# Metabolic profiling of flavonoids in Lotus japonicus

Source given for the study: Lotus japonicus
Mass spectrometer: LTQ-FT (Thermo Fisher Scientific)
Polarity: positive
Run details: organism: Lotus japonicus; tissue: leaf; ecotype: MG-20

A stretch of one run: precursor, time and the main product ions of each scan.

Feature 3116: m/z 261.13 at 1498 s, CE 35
(98.09,10000);(261.12,4275);(242.09,2620);(244.21,2429);(218.99,1451);(140.11,1356);(243.07,1185);(162.03,1071);(126.08,807);(99.18,678);(144.12,677);(220.03,667);(214.08,649);(221.09,548);(97.03,540);(251.76,532);(214.97,523);(100.21,466);(250.80,462);(127.05,424);(204.14,402);(226.24,394)

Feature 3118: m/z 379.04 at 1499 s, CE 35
(309.94,10000);(311.96,2922);(310.99,1139)

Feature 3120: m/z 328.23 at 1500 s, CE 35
(283.14,10000);(284.26,1087)

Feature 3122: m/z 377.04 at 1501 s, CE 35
(307.92,10000);(309.94,8042);(309.12,2014)

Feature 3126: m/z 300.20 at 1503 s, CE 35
(283.09,10000);(284.08,413)

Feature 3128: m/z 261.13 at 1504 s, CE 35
(98.00,10000);(245.17,5488);(261.14,4224);(242.13,3682);(144.01,1526);(244.22,1278);(218.93,1128);(215.05,1089);(243.09,1042);(99.01,1021);(140.05,802);(126.22,784);(162.08,676);(204.27,648);(219.96,625);(117.97,506);(188.87,444);(221.04,425);(213.75,416);(122.21,388);(252.01,385);(202.14,384)

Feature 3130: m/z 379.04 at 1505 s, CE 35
(309.96,10000);(311.98,2913);(310.98,1334)

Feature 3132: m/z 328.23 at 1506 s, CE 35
(283.15,10000);(284.19,1131)

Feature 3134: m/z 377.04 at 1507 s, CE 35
(307.98,10000);(310.01,8174);(309.21,1829)

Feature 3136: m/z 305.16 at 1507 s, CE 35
(289.05,10000);(287.24,2411);(305.28,2305);(288.43,2283);(286.16,1791);(216.79,1703);(260.16,1460);(259.13,1088);(263.95,851);(269.35,750);(144.97,701);(261.10,674);(253.49,649);(223.31,646);(143.06,643);(262.80,548);(258.43,530);(232.10,476);(272.78,473);(274.37,464);(227.05,455);(290.76,439)

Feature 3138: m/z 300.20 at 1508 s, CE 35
(283.13,10000);(284.27,513)

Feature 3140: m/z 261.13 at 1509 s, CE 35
(98.02,10000);(261.13,6152);(245.26,4719);(242.09,3384);(244.31,1791);(140.08,1482);(243.27,1105);(218.95,1086);(98.97,983);(126.14,930);(215.09,915);(219.94,759);(220.99,717);(204.32,704);(162.13,630);(144.09,546);(118.15,491);(252.33,483);(216.17,479);(127.12,463);(123.88,458);(225.16,404)

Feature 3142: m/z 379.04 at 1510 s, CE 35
(309.97,10000);(311.93,3123);(310.98,1220)

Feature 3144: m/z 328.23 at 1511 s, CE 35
(283.15,10000);(284.18,1205)

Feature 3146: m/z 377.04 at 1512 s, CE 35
(307.96,10000);(309.93,8540);(308.97,1489)

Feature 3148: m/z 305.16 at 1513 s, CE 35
(289.02,10000);(305.33,2222);(217.14,1949);(286.28,1722);(259.22,1628);(288.19,1582);(287.21,1355);(144.76,1021);(260.13,966);(262.92,712);(283.93,652);(276.00,648);(261.29,538);(274.23,502);(127.17,490);(171.98,489);(264.96,487);(269.24,446);(232.05,430);(296.30,354);(237.69,344);(263.99,343)

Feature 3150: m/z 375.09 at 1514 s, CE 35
(307.96,10000);(127.02,1105)

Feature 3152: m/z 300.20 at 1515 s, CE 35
(283.17,10000);(284.13,546)

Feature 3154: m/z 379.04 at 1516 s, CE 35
(309.97,10000);(311.98,2886);(310.94,1371)

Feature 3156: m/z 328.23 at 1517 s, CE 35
(283.19,10000);(284.23,1200)

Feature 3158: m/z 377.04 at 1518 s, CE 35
(307.97,10000);(309.94,9219);(308.98,1442);(127.16,329)

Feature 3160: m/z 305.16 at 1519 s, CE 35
(289.09,10000);(286.11,2656);(287.19,2395);(305.18,2345);(288.16,2258);(260.14,1210);(295.98,1129);(216.85,1081);(261.09,1071);(258.74,931);(265.02,864);(259.44,786);(269.37,697);(216.21,681);(262.45,673);(144.77,672);(213.88,657);(245.38,652);(276.06,533);(263.06,488);(244.06,483);(291.83,466)

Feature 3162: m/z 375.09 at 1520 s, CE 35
(307.95,10000);(127.07,1857)

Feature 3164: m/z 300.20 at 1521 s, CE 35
(283.18,10000);(284.29,575)

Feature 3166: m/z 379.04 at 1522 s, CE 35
(309.93,10000);(311.99,3350);(310.93,1450)

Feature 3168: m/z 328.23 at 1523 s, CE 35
(283.18,10000);(284.15,1531);(177.11,364)

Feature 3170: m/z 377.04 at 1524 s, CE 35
(308.00,10000);(309.91,9438);(309.08,2048)

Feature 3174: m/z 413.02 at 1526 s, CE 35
(238.01,10000);(340.87,9233);(309.83,2891);(328.07,2135);(255.81,1691);(268.98,1478);(343.79,1158);(278.79,986);(239.04,894);(341.97,750);(237.32,743);(394.88,672);(225.10,492);(346.01,487);(301.11,360);(212.86,339);(242.98,329)

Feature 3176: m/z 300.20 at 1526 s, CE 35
(283.09,10000);(284.18,436)

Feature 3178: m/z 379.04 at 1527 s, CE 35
(309.90,10000);(311.93,3105);(310.93,1323)
